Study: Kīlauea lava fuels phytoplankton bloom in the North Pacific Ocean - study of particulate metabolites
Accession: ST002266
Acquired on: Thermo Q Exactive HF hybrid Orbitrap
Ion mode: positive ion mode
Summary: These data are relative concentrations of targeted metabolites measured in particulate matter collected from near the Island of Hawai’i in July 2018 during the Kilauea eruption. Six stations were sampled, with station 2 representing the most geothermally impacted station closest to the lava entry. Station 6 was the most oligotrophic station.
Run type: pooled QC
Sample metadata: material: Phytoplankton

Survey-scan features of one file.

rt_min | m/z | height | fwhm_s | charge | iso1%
1.12 | 127.125 | 3.2e5 | 3 | - | -
1.12 | 123.081 | 1.3e5 | 32 | - | -
1.12 | 246.145 | 9.1e4 | 5 | - | -
1.12 | 196.017 | 5.8e4 | 15 | - | -
1.12 | 101.071 | 5.3e4 | 9 | - | -
1.12 | 173.130 | 3.0e5 | 2 | - | -
1.12 | 241.105 | 1.3e5 | 12 | - | -
1.12 | 180.051 | 8.1e4 | 2 | - | -
1.12 | 194.010 | 5.4e4 | 9 | - | -
1.13 | 103.055 | 4.3e5 | 3 | - | -
1.13 | 206.139 | 2.9e5 | 2 | - | -
1.13 | 149.060 | 1.2e5 | 21 | - | -
1.13 | 151.937 | 1.1e5 | 80 | - | -
1.13 | 234.947 | 8.9e4 | 59 | - | -
1.13 | 93.070 | 8.0e4 | 34 | - | -
1.13 | 107.050 | 7.9e4 | 5 | - | -
1.13 | 315.943 | 5.2e4 | 5 | - | -
1.14 | 223.094 | 5.0e5 | 15 | 1 | 11
1.14 | 183.102 | 3.4e5 | 12 | - | -
1.14 | 149.940 | 3.1e5 | 92 | - | -
1.14 | 165.091 | 2.3e5 | 17 | - | -
1.14 | 151.075 | 5.8e4 | 96 | - | -
1.14 | 197.042 | 4.9e4 | 3 | - | -
1.14 | 233.960 | 4.8e4 | 41 | - | -
1.14 | 167.069 | 4.2e4 | 13 | - | -
1.14 | 200.991 | 3.9e4 | 2 | - | -
1.15 | 230.059 | 4.1e5 | 4 | - | -
1.15 | 119.086 | 2.0e5 | 16 | - | -
1.15 | 246.170 | 1.6e5 | 13 | - | -
1.15 | 147.080 | 1.1e5 | 15 | - | -
1.15 | 210.856 | 5.7e4 | 5 | - | -
1.15 | 382.837 | 5.4e4 | 10 | - | -
1.15 | 222.008 | 4.8e4 | 3 | - | -
1.16 | 162.077 | 1.4e5 | 4 | - | -
1.16 | 137.096 | 1.2e5 | 30 | - | -
1.16 | 307.126 | 8.9e4 | 3 | - | -
1.16 | 135.081 | 6.0e4 | 64 | - | -
1.17 | 136.062 | 5.1e5 | 4 | - | -
1.17 | 90.948 | 1.2e5 | 133 | - | -
1.17 | 143.070 | 9.4e4 | 77 | - | -
1.17 | 200.164 | 7.2e4 | 2 | - | -
1.17 | 171.101 | 5.0e4 | 6 | - | -
1.17 | 197.154 | 4.8e4 | 20 | - | -
1.17 | 183.138 | 4.4e4 | 9 | - | -
1.18 | 203.139 | 2.8e5 | 5 | - | -
1.18 | 313.176 | 2.2e5 | 4 | - | -
1.18 | 260.161 | 2.0e5 | 6 | - | -
1.18 | 213.925 | 1.3e5 | 4 | - | -
1.18 | 193.084 | 5.4e4 | 10 | - | -
1.18 | 104.908 | 4.5e4 | 7 | - | -
1.18 | 129.053 | 4.4e4 | 2 | - | -
1.19 | 169.066 | 7.4e4 | 39 | - | -
1.19 | 297.897 | 5.5e4 | 17 | - | -
1.19 | 174.976 | 4.3e4 | 3 | - | -
1.20 | 119.061 | 1.9e5 | 3 | - | -
1.20 | 233.150 | 1.3e5 | 5 | - | -
1.20 | 116.972 | 1.0e5 | 113 | - | -
1.20 | 237.940 | 4.6e4 | 6 | - | -
1.20 | 281.920 | 3.9e4 | 5 | - | -
1.21 | 117.091 | 1.5e5 | 3 | - | -
1.21 | 180.159 | 1.4e5 | 3 | - | -
1.21 | 152.128 | 7.7e4 | 2 | - | -
1.21 | 156.102 | 7.2e4 | 3 | - | -
1.21 | 125.961 | 7.2e4 | 19 | - | -
1.21 | 107.951 | 5.4e4 | 85 | - | -
1.21 | 185.942 | 4.8e4 | 8 | - | -
1.21 | 244.947 | 4.0e4 | 5 | - | -
1.22 | 249.946 | 5.3e4 | 8 | - | -
1.22 | 135.945 | 4.5e4 | 16 | - | -
1.23 | 141.959 | 5.4e5 | 158 | - | -
1.23 | 195.959 | 1.5e5 | 76 | - | -
1.23 | 322.188 | 1.1e5 | 3 | - | -
1.23 | 297.192 | 1.0e5 | 5 | - | -
1.23 | 252.045 | 6.8e4 | 15 | - | -
1.23 | 269.113 | 6.2e4 | 2 | - | -
1.23 | 97.008 | 6.0e4 | 135 | - | -
1.23 | 156.014 | 5.3e4 | 8 | - | -
1.23 | 109.522 | 5.1e4 | 4 | - | -
1.23 | 201.073 | 5.1e4 | 4 | - | -
1.23 | 213.283 | 4.7e4 | 6 | - | -
1.23 | 223.005 | 4.3e4 | 15 | - | -
1.23 | 200.877 | 4.0e4 | 5 | - | -
1.23 | 169.009 | 3.5e4 | 4 | - | -
1.24 | 159.969 | 5.0e5 | 159 | - | -
1.24 | 220.051 | 7.7e4 | 144 | - | -
1.24 | 275.075 | 7.4e4 | 2 | - | -
1.24 | 162.091 | 4.8e4 | 6 | - | -
1.24 | 161.970 | 4.4e4 | 18 | - | -
1.25 | 122.060 | 2.3e5 | 92 | - | -
1.25 | 226.053 | 1.9e5 | 269 | - | -
1.25 | 166.943 | 7.5e4 | 112 | - | -
1.25 | 215.897 | 4.0e4 | 2 | - | -
1.26 | 210.058 | 4.4e5 | 273 | - | -
1.26 | 313.223 | 1.1e5 | 3 | - | -
1.26 | 185.154 | 8.4e4 | 56 | - | -
1.26 | 213.969 | 7.7e4 | 39 | - | -
1.26 | 239.103 | 6.8e4 | 3 | - | -
1.26 | 171.101 | 6.4e4 | 3 | - | -
1.27 | 261.144 | 4.0e5 | 6 | 1 | 12
1.27 | 102.128 | 2.0e5 | 2 | - | -
1.27 | 155.107 | 1.2e5 | 59 | - | -
1.27 | 296.606 | 1.1e5 | 3 | - | -
1.27 | 201.147 | 5.0e4 | 6 | - | -
1.28 | 140.068 | 8.3e4 | 142 | - | -
1.28 | 105.070 | 6.3e4 | 50 | - | -
1.28 | 144.102 | 5.0e4 | 7 | - | -
1.29 | 301.115 | 4.0e5 | 5 | - | -
1.29 | 177.055 | 2.2e5 | 186 | - | -
1.29 | 214.253 | 1.3e5 | 12 | - | -
1.29 | 228.663 | 7.0e4 | 3 | - | -
1.29 | 95.546 | 6.1e4 | 24 | - | -
1.29 | 107.050 | 5.0e4 | 60 | - | -
1.29 | 172.996 | 3.4e4 | 3 | - | -
1.30 | 143.107 | 2.6e5 | 4 | - | -
1.30 | 101.053 | 5.5e4 | 16 | - | -
1.30 | 273.127 | 5.0e4 | 11 | - | -
1.30 | 272.942 | 4.5e4 | 7 | - | -
1.31 | 125.071 | 5.0e4 | 15 | - | -
1.32 | 201.110 | 2.7e5 | 5 | - | -
1.32 | 253.118 | 1.1e5 | 3 | - | -
1.32 | 157.047 | 4.8e4 | 3 | - | -
1.32 | 159.006 | 3.1e4 | 5 | - | -
1.33 | 194.129 | 4.8e5 | 3 | - | -
1.33 | 253.148 | 1.6e5 | 3 | - | -
1.33 | 153.055 | 5.8e4 | 45 | - | -
1.34 | 275.110 | 3.4e5 | 4 | - | -
1.34 | 178.123 | 2.4e5 | 8 | - | -
1.34 | 268.104 | 2.3e5 | 3 | - | -
1.34 | 270.155 | 1.4e5 | 3 | - | -
1.34 | 253.128 | 1.2e5 | 3 | - | -
1.34 | 316.197 | 9.9e4 | 4 | - | -
1.34 | 223.107 | 9.0e4 | 3 | - | -
1.34 | 321.152 | 8.7e4 | 4 | - | -
1.34 | 96.961 | 7.2e4 | 153 | - | -
1.34 | 310.140 | 6.3e4 | 3 | - | -
1.34 | 283.128 | 6.2e4 | 6 | - | -
1.34 | 298.186 | 6.1e4 | 2 | - | -
1.34 | 159.560 | 4.1e4 | 6 | - | -
1.34 | 160.097 | 3.5e4 | 4 | - | -
1.34 | 159.936 | 3.5e4 | 4 | - | -
1.35 | 183.102 | 1.5e5 | 21 | - | -
1.35 | 201.147 | 5.8e4 | 3 | - | -
1.36 | 150.085 | 2.5e5 | 4 | 1 | 20
1.36 | 232.154 | 1.3e5 | 6 | - | -
1.37 | 178.086 | 3.2e5 | 3 | - | -
1.37 | 127.050 | 1.8e5 | 3 | - | -
1.37 | 234.068 | 1.3e5 | 4 | - | -
1.38 | 94.546 | 2.5e5 | 8 | - | -
1.38 | 271.202 | 7.5e4 | 3 | - | -
1.38 | 108.518 | 5.4e4 | 16 | - | -
1.38 | 168.010 | 3.6e4 | 9 | - | -
1.38 | 245.915 | 3.5e4 | 11 | - | -
1.39 | 236.985 | 1.5e5 | 150 | - | -
1.39 | 208.133 | 1.3e5 | 4 | - | -
1.39 | 159.962 | 3.7e4 | 3 | - | -
1.40 | 237.123 | 8.4e4 | 3 | - | -
1.41 | 161.006 | 3.4e4 | 4 | - | -
1.42 | 226.039 | 6.2e4 | 5 | - | -
1.42 | 257.889 | 3.6e4 | 3 | - | -
1.43 | 178.072 | 1.3e5 | 5 | - | -
1.43 | 117.102 | 1.2e5 | 3 | - | -
1.43 | 311.124 | 7.4e4 | 5 | - | -
1.43 | 359.181 | 5.7e4 | 4 | - | -
1.43 | 144.102 | 3.9e4 | 3 | - | -
1.43 | 166.916 | 3.5e4 | 4 | - | -
1.44 | 153.102 | 7.3e4 | 2 | - | -
1.45 | 311.208 | 8.5e4 | 2 | - | -
1.45 | 345.202 | 5.3e4 | 4 | - | -
1.45 | 191.978 | 4.1e4 | 6 | - | -
1.45 | 284.850 | 3.7e4 | 4 | - | -
1.46 | 129.053 | 4.5e4 | 80 | - | -
1.46 | 196.007 | 3.8e4 | 14 | - | -
1.46 | 239.916 | 3.7e4 | 4 | - | -
1.46 | 104.107 | 3.6e4 | 8 | - | -
1.47 | 247.167 | 3.6e5 | 11 | 1 | 14
1.47 | 246.036 | 1.8e5 | 3 | - | -
1.47 | 191.956 | 7.2e4 | 113 | - | -
1.47 | 331.073 | 4.9e4 | 12 | - | -
1.47 | 114.055 | 4.9e4 | 16 | - | -
1.48 | 230.059 | 5.1e5 | 3 | - | -
1.48 | 226.143 | 2.2e5 | 5 | - | -
1.48 | 189.959 | 2.0e5 | 181 | - | -
1.48 | 143.027 | 8.5e4 | 2 | - | -
1.48 | 157.086 | 8.2e4 | 158 | - | -
1.48 | 176.953 | 6.2e4 | 101 | - | -
1.48 | 98.014 | 5.4e4 | 74 | - | -
1.48 | 341.101 | 5.4e4 | 15 | - | -
1.48 | 194.010 | 5.2e4 | 19 | - | -
1.48 | 263.051 | 5.1e4 | 29 | - | -
1.48 | 264.047 | 5.0e4 | 14 | - | -
1.48 | 121.065 | 4.7e4 | 47 | - | -
1.48 | 195.138 | 4.7e4 | 10 | - | -
1.48 | 186.027 | 4.7e4 | 19 | - | -
1.48 | 185.942 | 4.0e4 | 5 | - | -
1.48 | 215.993 | 3.8e4 | 21 | - | -
1.49 | 231.116 | 6.0e5 | 131 | - | -
1.49 | 219.047 | 4.6e5 | 172 | - | -
1.49 | 255.011 | 1.1e5 | 12 | - | -
1.49 | 124.087 | 1.0e5 | 27 | - | -
1.49 | 159.011 | 7.5e4 | 41 | - | -
